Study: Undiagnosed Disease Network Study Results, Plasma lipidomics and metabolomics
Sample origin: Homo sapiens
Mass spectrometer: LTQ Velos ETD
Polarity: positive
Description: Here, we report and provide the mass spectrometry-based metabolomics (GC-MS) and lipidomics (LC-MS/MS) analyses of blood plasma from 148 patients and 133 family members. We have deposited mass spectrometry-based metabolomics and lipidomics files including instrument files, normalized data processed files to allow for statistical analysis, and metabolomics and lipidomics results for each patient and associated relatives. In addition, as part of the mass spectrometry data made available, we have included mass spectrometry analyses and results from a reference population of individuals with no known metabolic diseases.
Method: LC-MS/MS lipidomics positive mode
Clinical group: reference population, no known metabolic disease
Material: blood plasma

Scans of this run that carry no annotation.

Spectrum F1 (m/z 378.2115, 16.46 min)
top [above 50% of base peak]: 360.298,361.262 | high [15-50%]: 97.096,101.104,113.134,123.151,141.087,157.098,248.099,318.290,343.330,369.179 | mid [4-15%]: 125.153,139.140,142.187,143.143,153.130,159.170,171.209,191.192,195.147,217.118,223.146,231.217,285.291,289.327,306.256,319.167,320.359,333.359,336.301,342.236,348.979,350.415,359.422,369.955

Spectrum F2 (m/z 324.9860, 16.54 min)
top [above 50% of base peak]: 307.232 | high [15-50%]: 237.132,265.253,267.239,279.208,289.320,306.327 | mid [4-15%]: 99.122,123.079,137.082,139.174,177.191,179.186,181.183,183.217,193.225,194.918,207.235,209.225,211.250,223.218,225.144,247.205,251.138,283.268,308.305

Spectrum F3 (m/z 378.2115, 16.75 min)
top [above 50% of base peak]: 99.073,360.306,361.187 | high [15-50%]: 101.140,111.113,113.153,140.986,142.064,155.168,157.098,231.147,248.211,343.199 | mid [4-15%]: 121.145,137.136,151.195,153.194,159.152,171.136,173.161,177.168,181.165,195.193,196.133,220.239,247.296,250.052,277.270,311.224,315.201,318.293,320.206,332.340,333.145,342.283,369.088

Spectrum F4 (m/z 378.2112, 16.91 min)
top [above 50% of base peak]: 99.056,360.332,361.162 | high [15-50%]: 101.061,111.133,113.045,115.070,123.048,141.120,157.091,248.083,318.181,320.328,342.216,343.320 | mid [4-15%]: 82.973,95.111,109.114,125.128,129.127,131.065,137.127,142.089,153.124,155.159,159.132,171.187,179.166,195.095,231.080,301.159,311.322,315.081,319.296,332.228,334.294

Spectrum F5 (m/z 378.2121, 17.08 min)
top [above 50% of base peak]: 360.271,361.253 | high [15-50%]: 99.033,101.050,113.024,115.079,123.065,141.152,248.228,318.214,343.329 | mid [4-15%]: 85.083,111.112,121.135,142.163,155.049,159.143,169.120,171.142,181.168,191.185,195.055,203.151,217.025,219.054,227.267,231.145,243.277,286.924,289.246,301.231,315.167,320.292,327.380,332.208,336.282

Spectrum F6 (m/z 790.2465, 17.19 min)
top [above 50% of base peak]: 184.073,237.079,355.070 | high [15-50%]: 281.051,285.009,299.061,341.017,359.028 | mid [4-15%]: 149.045,223.063,225.043,266.999,415.036,429.087

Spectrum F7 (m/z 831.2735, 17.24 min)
top [above 50% of base peak]: 184.073 | high [15-50%]: 250.253 | mid [4-15%]: 185.077,251.257

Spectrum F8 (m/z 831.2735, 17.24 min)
top [above 50% of base peak]: 184.048,772.645 | high [15-50%]: 250.281,489.570,507.090,507.705,773.544 | mid [4-15%]: 185.175,355.165,488.496,490.591,648.661,669.716,711.568,712.750,771.459,814.090,815.265,815.918

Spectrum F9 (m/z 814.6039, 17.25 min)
top [above 50% of base peak]: 755.488 | high [15-50%]: 629.588 | mid [4-15%]: 628.646,631.489,756.595

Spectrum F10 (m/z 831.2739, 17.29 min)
top [above 50% of base peak]: 771.643 | high [15-50%]: 184.096,488.583,506.654,772.673 | mid [4-15%]: 489.681,507.666,647.663,770.634

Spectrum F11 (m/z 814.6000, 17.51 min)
top [above 50% of base peak]: 184.073 | high [15-50%]: 342.308,629.543 | mid [4-15%]: 95.085,125.000,185.077,204.182,341.304,343.312,458.234,502.328,628.542,631.467,814.589

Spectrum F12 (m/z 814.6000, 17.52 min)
top [above 50% of base peak]: 629.633 | high [15-50%]: 628.677 | mid [4-15%]: 627.610,756.695

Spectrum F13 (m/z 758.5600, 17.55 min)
top [above 50% of base peak]: 184.036 | high [15-50%]: 185.026 | mid [4-15%]: 186.015

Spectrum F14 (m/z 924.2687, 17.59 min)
top [above 50% of base peak]: 355.070 | high [15-50%]: 149.045,223.063,225.043,281.051,285.009,299.062,341.018,359.028 | mid [4-15%]: 184.073,221.085,266.999,415.041,429.087,621.481

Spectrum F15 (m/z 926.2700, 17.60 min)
top [above 50% of base peak]: 891.240 | high [15-50%]: 355.134,429.123,431.159 | mid [4-15%]: 356.141,357.191,371.133,372.148,373.151,430.158,445.162,447.181,889.828

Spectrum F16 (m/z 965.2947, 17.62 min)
top [above 50% of base peak]: 806.759,880.857 | high [15-50%]: 347.269,684.453,782.674,804.836,805.750,833.944,882.784,905.711,947.023 | mid [4-15%]: 289.359,348.185,502.548,529.499,547.428,555.429,561.476,571.521,595.481,656.772,713.354,725.803,747.692,756.730,759.571,780.094,819.714,828.758,845.737,850.016,881.972,888.988,893.399,907.613,947.794

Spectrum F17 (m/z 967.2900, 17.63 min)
top [above 50% of base peak]: 778.676,783.788,802.382,804.709,805.650,949.779 | high [15-50%]: 505.149,509.271,521.505,543.173,591.443,593.055,711.534,729.319,745.718,756.739,781.795,782.553,784.675,796.679,825.666,853.624,882.542,894.689,907.965,908.806,909.777,923.766,950.750 | mid [4-15%]: 431.246,513.287,743.290,755.852,759.760,813.683,880.601

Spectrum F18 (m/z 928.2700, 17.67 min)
top [above 50% of base peak]: 184.073 | high [15-50%]: 149.045,341.019,355.069,356.068,357.069,361.028,780.168,884.508 | mid [4-15%]: 215.783,230.069,266.088,553.490,622.455,633.744,733.976,777.882,827.623

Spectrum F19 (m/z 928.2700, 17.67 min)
top [above 50% of base peak]: 893.231 | high [15-50%]: 431.153,782.720 | mid [4-15%]: 355.068,356.180,357.073,371.158,373.183,429.166,430.176,432.148,433.184,447.230,783.681,892.048

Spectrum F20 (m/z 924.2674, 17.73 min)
top [above 50% of base peak]: 355.069 | high [15-50%]: 146.982,149.045,184.073,281.051,285.010,299.062,341.017,359.027,621.483 | mid [4-15%]: 115.141,158.173,201.902,223.063,225.042,267.000,269.758,353.748,429.085,451.077,541.009,599.497,745.474,804.546

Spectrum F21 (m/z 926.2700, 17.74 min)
top [above 50% of base peak]: 891.278 | high [15-50%]: 355.163,429.132,430.104,431.114,890.606 | mid [4-15%]: 341.062,343.172,356.141,357.049,371.055,372.148,373.179,445.096,446.123,447.186,505.153,653.174,805.713,889.751

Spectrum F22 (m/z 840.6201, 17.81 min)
top [above 50% of base peak]: 184.073 | high [15-50%]: 146.982,657.485 | mid [4-15%]: 128.090,148.933,159.081,226.000,245.721,252.766,257.840,284.754,369.091,384.356,433.330,450.480,552.492,657.592,697.295,740.925,774.924

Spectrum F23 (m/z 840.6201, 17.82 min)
top [above 50% of base peak]: 781.619 | high [15-50%]: 655.646,780.640,782.669,808.673,822.785 | mid [4-15%]: 184.195,502.546,653.751,654.568,657.624,699.717,710.508,796.914,804.824,805.720,823.718

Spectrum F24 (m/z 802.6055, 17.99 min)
top [above 50% of base peak]: 184.073,444.218,618.521,619.530 | high [15-50%]: 146.982,445.220,503.292,619.461,652.434,682.445,683.449 | mid [4-15%]: 104.106,185.076,282.040,502.329,502.500,520.511,597.484,653.443,742.530,743.534

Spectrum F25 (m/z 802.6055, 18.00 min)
top [above 50% of base peak]: 742.617,743.594,744.633 | mid [4-15%]: 184.031,503.396,619.549,759.554,784.703

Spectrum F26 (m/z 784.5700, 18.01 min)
top [above 50% of base peak]: 184.091 | high [15-50%]: 185.047,724.597,725.591

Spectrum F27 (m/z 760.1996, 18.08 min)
top [above 50% of base peak]: 184.073,355.070 | high [15-50%]: 185.077,186.078,223.063,281.051,299.061 | mid [4-15%]: 225.043,266.999,285.009,341.018,359.028,429.090

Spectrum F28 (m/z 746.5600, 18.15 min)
top [above 50% of base peak]: 184.061 | high [15-50%]: 185.023 | mid [4-15%]: 186.093,362.221,621.535,622.559,728.592,729.565

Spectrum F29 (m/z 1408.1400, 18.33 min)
top [above 50% of base peak]: 703.798,704.711,886.875,887.823 | high [15-50%]: 705.678,888.784 | mid [4-15%]: 717.725,718.750

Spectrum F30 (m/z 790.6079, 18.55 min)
top [above 50% of base peak]: 732.683 | high [15-50%]: 184.061,649.570

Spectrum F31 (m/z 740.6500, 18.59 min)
top [above 50% of base peak]: 184.085 | high [15-50%]: 185.031,722.703 | mid [4-15%]: 186.057,599.515,710.834

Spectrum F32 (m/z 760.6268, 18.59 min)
top [above 50% of base peak]: 577.562 | high [15-50%]: 184.073,701.555 | mid [4-15%]: 146.982

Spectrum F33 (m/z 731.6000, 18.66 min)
top [above 50% of base peak]: 184.072,682.258 | high [15-50%]: 185.067 | mid [4-15%]: 186.073,237.100,681.452,713.674

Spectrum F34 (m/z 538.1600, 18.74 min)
top [above 50% of base peak]: 149.045,281.051,283.048,299.061,301.058,417.034 | high [15-50%]: 147.065,151.041,167.055,221.084,282.051,300.062,328.962,343.016,346.973,361.026,416.037 | mid [4-15%]: 150.043,169.051,222.084,223.067,225.059,239.095,326.965,327.966,341.017,342.017,344.975,345.976,359.028,360.028,415.035

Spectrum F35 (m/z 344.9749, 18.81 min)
top [above 50% of base peak]: 241.927,327.242,328.259 | high [15-50%]: 121.101,147.095,203.202,207.236,254.178,329.937 | mid [4-15%]: 87.117,104.893,133.119,163.103,173.133,209.141,213.108,271.182,285.069,309.201

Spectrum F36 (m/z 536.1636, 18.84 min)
top [above 50% of base peak]: 149.045,281.051,299.061,415.036 | high [15-50%]: 344.976 | mid [4-15%]: 147.065,167.055,221.084,223.063,225.043,239.095,326.965,341.017,359.028

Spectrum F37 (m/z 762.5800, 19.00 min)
top [above 50% of base peak]: 184.073 | high [15-50%]: 185.077,186.078 | mid [4-15%]: 187.081

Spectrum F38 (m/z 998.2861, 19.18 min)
top [above 50% of base peak]: 964.251 | high [15-50%]: 355.171,356.134,429.120,430.132,504.239 | mid [4-15%]: 281.087,341.071,371.232,372.235,445.234,446.176,503.156,962.796

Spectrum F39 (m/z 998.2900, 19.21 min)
top [above 50% of base peak]: 429.159,503.274,963.189 | high [15-50%]: 281.061,355.147,445.170 | mid [4-15%]: 267.177,297.173,299.099,341.100,371.222,519.268,741.289,947.341,961.038,961.731

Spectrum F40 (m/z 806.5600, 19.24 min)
top [above 50% of base peak]: 146.982,623.501 | high [15-50%]: 601.519,747.493,806.567 | mid [4-15%]: 184.073
